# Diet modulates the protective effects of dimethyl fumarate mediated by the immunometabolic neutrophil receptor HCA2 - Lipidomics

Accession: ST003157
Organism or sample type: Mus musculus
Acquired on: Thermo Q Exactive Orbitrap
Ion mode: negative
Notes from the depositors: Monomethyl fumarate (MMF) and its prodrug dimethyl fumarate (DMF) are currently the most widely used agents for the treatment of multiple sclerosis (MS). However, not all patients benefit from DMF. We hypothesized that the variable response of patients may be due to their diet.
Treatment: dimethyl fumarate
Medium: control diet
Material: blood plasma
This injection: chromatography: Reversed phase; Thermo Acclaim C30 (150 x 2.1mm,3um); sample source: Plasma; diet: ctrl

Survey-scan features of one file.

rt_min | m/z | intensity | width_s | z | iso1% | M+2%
21.74 | 378.154 | 9.4e4 | 14 | 1 | 37 | 7
21.74 | 384.936 | 9.1e4 | 11 | - | - | -
21.74 | 782.833 | 8.8e4 | 11 | - | - | -
21.74 | 497.139 | 8.7e4 | 14 | 1 | 20 | -
21.74 | 316.948 | 8.5e4 | 11 | - | - | -
21.74 | 928.838 | 8.5e4 | 11 | - | - | -
21.74 | 874.866 | 8.5e4 | 11 | - | - | -
21.74 | 592.886 | 8.1e4 | 11 | - | - | -
21.74 | 565.127 | 8.0e4 | 11 | 1 | 23 | -
21.74 | 315.042 | 7.5e4 | 53 | 1 | 11 | -
21.74 | 580.867 | 7.3e4 | 11 | - | - | -
21.74 | 537.901 | 7.1e4 | 14 | - | - | -
21.74 | 660.874 | 7.0e4 | 11 | - | - | -
21.74 | 459.328 | 6.7e4 | 423 | 1 | 35 | -
21.74 | 633.115 | 6.4e4 | 11 | - | - | -
21.74 | 942.854 | 6.3e4 | 11 | - | - | -
21.74 | 564.937 | 6.2e4 | 11 | - | - | -
21.74 | 632.925 | 6.2e4 | 11 | - | - | -
21.74 | 616.930 | 6.1e4 | 11 | - | - | -
21.74 | 701.102 | 6.0e4 | 11 | - | - | -
21.74 | 728.861 | 6.0e4 | 11 | - | - | -
21.74 | 648.855 | 5.9e4 | 11 | - | - | -
21.74 | 524.898 | 5.8e4 | 11 | - | - | -
21.74 | 996.825 | 5.1e4 | 11 | - | - | -
21.74 | 698.874 | 5.0e4 | 11 | - | - | -
21.74 | 796.849 | 4.9e4 | 11 | - | - | -
21.74 | 769.090 | 4.9e4 | 17 | - | - | -
21.74 | 684.918 | 4.9e4 | 11 | - | - | -
21.74 | 1010.841 | 4.8e4 | 11 | - | - | -
21.74 | 918.808 | 4.6e4 | 11 | - | - | -
21.74 | 512.879 | 4.5e4 | 11 | - | - | -
21.74 | 716.843 | 4.5e4 | 17 | - | - | -
21.74 | 850.821 | 4.5e4 | 11 | - | - | -
21.74 | 548.943 | 4.4e4 | 14 | - | - | -
21.74 | 752.906 | 4.2e4 | 11 | - | - | -
21.74 | 496.950 | 4.1e4 | 14 | - | - | -
21.74 | 700.913 | 4.1e4 | 11 | - | - | -
21.74 | 442.895 | 4.0e4 | 11 | - | - | -
21.74 | 326.188 | 3.9e4 | 299 | - | - | -
21.74 | 351.135 | 3.8e4 | 14 | - | - | -
21.74 | 568.841 | 3.7e4 | 17 | - | - | -
22.06 | 497.139 | 7.1e4 | 307 | - | - | -
22.06 | 524.898 | 6.2e4 | 181 | - | - | -
22.11 | 646.859 | 2.8e5 | 200 | 1 | 11 | 32
22.11 | 714.846 | 2.8e5 | 193 | - | - | -
22.11 | 578.871 | 2.7e5 | 201 | - | - | -
22.11 | 510.883 | 1.8e5 | 157 | 1 | 8 | 34
22.11 | 728.862 | 1.3e5 | 190 | 1 | 17 | -
22.11 | 673.877 | 1.2e5 | 440 | 1 | 31 | -
22.11 | 605.890 | 1.2e5 | 414 | 1 | 16 | -
22.11 | 660.874 | 1.0e5 | 212 | - | - | -
22.11 | 592.886 | 9.7e4 | 158 | - | - | -
22.11 | 537.902 | 9.6e4 | 201 | - | - | -
22.11 | 565.127 | 9.2e4 | 251 | - | - | -
22.11 | 580.868 | 8.9e4 | 172 | - | - | -
22.11 | 632.926 | 8.4e4 | 186 | - | - | -
22.11 | 701.103 | 8.0e4 | 201 | 1 | 26 | -
22.11 | 698.875 | 7.5e4 | 150 | 1 | 25 | -
22.11 | 837.078 | 7.4e4 | 358 | - | - | -
22.11 | 633.115 | 7.3e4 | 248 | - | - | -
22.11 | 564.938 | 6.9e4 | 172 | - | - | -
22.11 | 704.818 | 6.6e4 | 28 | - | - | -
22.11 | 378.154 | 6.3e4 | 39 | - | - | -
22.11 | 630.888 | 5.9e4 | 158 | - | - | -
22.11 | 916.855 | 5.3e4 | 23 | - | - | -
22.11 | 848.867 | 4.9e4 | 35 | - | - | -
22.11 | 636.831 | 4.8e4 | 61 | - | - | -
22.11 | 755.881 | 4.8e4 | 249 | - | - | -
22.11 | 687.893 | 4.6e4 | 210 | - | - | -
22.11 | 798.848 | 4.6e4 | 43 | - | - | -
22.11 | 551.918 | 4.1e4 | 108 | - | - | -
22.11 | 851.094 | 3.8e4 | 207 | - | - | -
22.11 | 712.891 | 3.8e4 | 134 | - | - | -
22.11 | 706.817 | 3.7e4 | 35 | - | - | -
22.11 | 595.862 | 3.6e4 | 81 | - | - | -
22.11 | 824.821 | 3.5e4 | 37 | - | - | -
22.16 | 834.851 | 6.8e4 | 53 | - | - | -
22.16 | 929.844 | 6.4e4 | 59 | - | - | -
22.16 | 1122.769 | 5.6e4 | 302 | 1 | 39 | -
22.16 | 772.807 | 5.1e4 | 49 | - | - | -
22.16 | 918.891 | 4.9e4 | 79 | - | - | -
22.16 | 850.904 | 4.8e4 | 301 | - | - | -
22.16 | 984.845 | 3.6e4 | 43 | - | - | -
22.16 | 1082.814 | 3.5e4 | 28 | - | - | -
22.16 | 663.850 | 3.5e4 | 67 | - | - | -
22.16 | 976.768 | 3.4e4 | 37 | - | - | -
22.26 | 809.853 | 7.8e4 | 299 | 1 | 51 | -
22.26 | 442.895 | 4.6e4 | 79 | - | - | -
22.26 | 646.942 | 4.5e4 | 152 | - | - | -
22.26 | 891.859 | 4.3e4 | 97 | - | - | -
22.26 | 823.870 | 4.2e4 | 79 | - | - | -
22.26 | 908.865 | 3.8e4 | 34 | - | - | -
22.26 | 496.950 | 3.7e4 | 171 | - | - | -
22.31 | 782.834 | 2.3e5 | 197 | 1 | 15 | 35
22.31 | 850.822 | 2.3e5 | 130 | 1 | 12 | 33
22.31 | 986.796 | 1.2e5 | 197 | 1 | 23 | 37
22.31 | 796.850 | 1.2e5 | 168 | 1 | 18 | -
22.31 | 864.837 | 1.1e5 | 197 | - | - | -
22.31 | 741.866 | 1.1e5 | 193 | 1 | 29 | -
22.31 | 1054.783 | 8.6e4 | 196 | - | - | -
22.31 | 861.856 | 8.0e4 | 40 | 1 | 51 | -
22.31 | 766.862 | 7.2e4 | 89 | - | - | -
22.31 | 768.902 | 6.9e4 | 152 | 1 | 27 | -
22.31 | 769.090 | 6.7e4 | 269 | 1 | 28 | -
22.31 | 877.841 | 6.7e4 | 46 | 1 | 60 | -
22.31 | 945.828 | 6.5e4 | 48 | 1 | 77 | 24
22.31 | 905.066 | 6.5e4 | 250 | 1 | 38 | -
22.31 | 836.890 | 5.9e4 | 69 | - | - | -
22.31 | 690.884 | 5.4e4 | 140 | - | - | -
22.31 | 997.832 | 5.4e4 | 25 | - | - | -
22.31 | 902.839 | 5.3e4 | 30 | 1 | 40 | -
22.31 | 970.828 | 5.1e4 | 28 | - | - | -
22.31 | 794.864 | 5.1e4 | 200 | - | - | -
22.31 | 875.872 | 4.6e4 | 238 | 1 | 52 | -
22.31 | 959.849 | 4.4e4 | 54 | - | - | -
22.31 | 568.842 | 4.4e4 | 38 | - | - | -
22.31 | 908.781 | 4.2e4 | 23 | - | - | -
22.31 | 730.860 | 4.0e4 | 168 | - | - | -
22.31 | 1041.043 | 3.9e4 | 57 | - | - | -
22.31 | 840.795 | 3.9e4 | 37 | - | - | -
22.31 | 731.836 | 3.6e4 | 41 | - | - | -
22.31 | 469.914 | 3.6e4 | 143 | - | - | -
22.31 | 867.812 | 3.6e4 | 25 | - | - | -
22.31 | 594.884 | 3.5e4 | 75 | - | - | -
22.31 | 715.848 | 3.4e4 | 113 | - | - | -
22.35 | 918.810 | 1.8e5 | 101 | 1 | 19 | 37
22.35 | 932.826 | 1.1e5 | 72 | 1 | 20 | 42
22.35 | 1000.813 | 9.5e4 | 92 | - | - | -
22.35 | 716.844 | 9.4e4 | 91 | - | - | -
22.35 | 700.914 | 7.4e4 | 170 | 1 | 18 | -
22.35 | 1068.798 | 6.8e4 | 181 | - | - | -
22.35 | 1013.817 | 5.9e4 | 37 | 1 | 60 | -
22.35 | 782.916 | 5.7e4 | 254 | - | - | -
22.35 | 904.878 | 5.6e4 | 28 | - | - | -
22.35 | 973.054 | 5.5e4 | 196 | - | - | -
22.35 | 714.929 | 5.3e4 | 192 | - | - | -
22.35 | 780.879 | 4.9e4 | 101 | - | - | -
22.35 | 972.869 | 4.6e4 | 41 | - | - | -
22.35 | 866.836 | 4.5e4 | 137 | - | - | -
22.35 | 619.905 | 4.1e4 | 416 | - | - | -
22.35 | 760.865 | 3.8e4 | 28 | - | - | -
22.35 | 840.875 | 3.8e4 | 128 | - | - | -
22.40 | 844.587 | 4.0e4 | 26 | - | - | -
22.63 | 648.367 | 5.9e4 | 37 | 1 | 44 | 34
22.63 | 694.402 | 3.8e4 | 12 | - | - | -
22.63 | 872.619 | 3.5e4 | 26 | 1 | 50 | -
23.19 | 894.846 | 4.3e4 | 135 | - | - | -
23.40 | 671.907 | 4.8e4 | 440 | - | - | -
23.61 | 976.850 | 3.7e4 | 103 | - | - | -
23.94 | 962.835 | 4.4e4 | 189 | - | - | -
23.99 | 1136.787 | 4.8e4 | 259 | - | - | -
24.02 | 758.870 | 6.1e4 | 248 | - | - | -
24.08 | 772.886 | 3.8e4 | 142 | - | - | -
24.28 | 1258.745 | 3.8e4 | 158 | - | - | -
24.28 | 1030.822 | 3.6e4 | 98 | - | - | -
24.30 | 1056.779 | 4.1e4 | 51 | - | - | -
24.33 | 1003.834 | 4.0e4 | 39 | - | - | -
24.58 | 1165.957 | 3.9e4 | 61 | - | - | -
24.68 | 826.858 | 4.9e4 | 201 | - | - | -
24.68 | 867.857 | 4.0e4 | 25 | - | - | -
24.82 | 1222.022 | 3.9e4 | 75 | - | - | -
24.84 | 1164.959 | 5.5e4 | 75 | - | - | -
24.84 | 672.447 | 5.4e4 | 7 | - | - | -
24.84 | 722.432 | 5.1e4 | 9 | 1 | 43 | 56
24.84 | 1192.989 | 5.1e4 | 209 | - | - | -
24.84 | 1250.053 | 3.7e4 | 84 | 1 | 53 | -
24.84 | 756.505 | 3.6e4 | 11 | - | - | -
24.84 | 662.418 | 3.5e4 | 20 | - | - | -
24.84 | 707.430 | 3.4e4 | 22 | - | - | -
24.89 | 1277.081 | 4.6e4 | 123 | - | - | -
24.93 | 1126.897 | 3.7e4 | 268 | - | - | -
25.17 | 1037.828 | 3.8e4 | 126 | - | - | -
25.17 | 697.889 | 3.6e4 | 151 | - | - | -
25.28 | 1154.929 | 4.0e4 | 54 | - | - | -
25.28 | 1249.049 | 3.9e4 | 125 | - | - | -
25.40 | 1210.993 | 3.4e4 | 98 | - | - | -
25.42 | 1221.019 | 4.8e4 | 155 | - | - | -
25.42 | 1278.085 | 3.9e4 | 93 | - | - | -
25.42 | 1182.961 | 3.7e4 | 142 | - | - | -
25.53 | 1155.932 | 4.0e4 | 160 | - | - | -
25.56 | 702.877 | 3.4e4 | 111 | - | - | -
25.71 | 1204.774 | 4.3e4 | 166 | - | - | -
25.86 | 1044.838 | 3.7e4 | 11 | - | - | -
25.86 | 1305.112 | 3.5e4 | 33 | - | - | -
26.08 | 1081.804 | 4.5e4 | 53 | - | - | -
26.29 | 634.889 | 4.2e4 | 29 | - | - | -
26.36 | 566.901 | 3.9e4 | 16 | - | - | -
26.41 | 1133.802 | 3.5e4 | 165 | 1 | 90 | -
26.51 | 935.845 | 3.7e4 | 27 | - | - | -
26.57 | 969.839 | 4.0e4 | 111 | - | - | -
26.79 | 1136.926 | 4.7e4 | 22 | - | - | -
26.82 | 867.857 | 3.9e4 | 36 | - | - | -
26.82 | 1239.021 | 3.6e4 | 14 | - | - | -
26.91 | 799.871 | 4.4e4 | 63 | - | - | -
27.09 | 1127.901 | 3.6e4 | 69 | - | - | -
27.19 | 1038.816 | 3.4e4 | 36 | - | - | -
27.28 | 1149.791 | 3.5e4 | 69 | 1 | 78 | -
27.58 | 1193.992 | 4.2e4 | 25 | - | - | -
27.64 | 998.821 | 3.5e4 | 109 | - | - | -
27.73 | 1037.826 | 3.7e4 | 142 | - | - | -
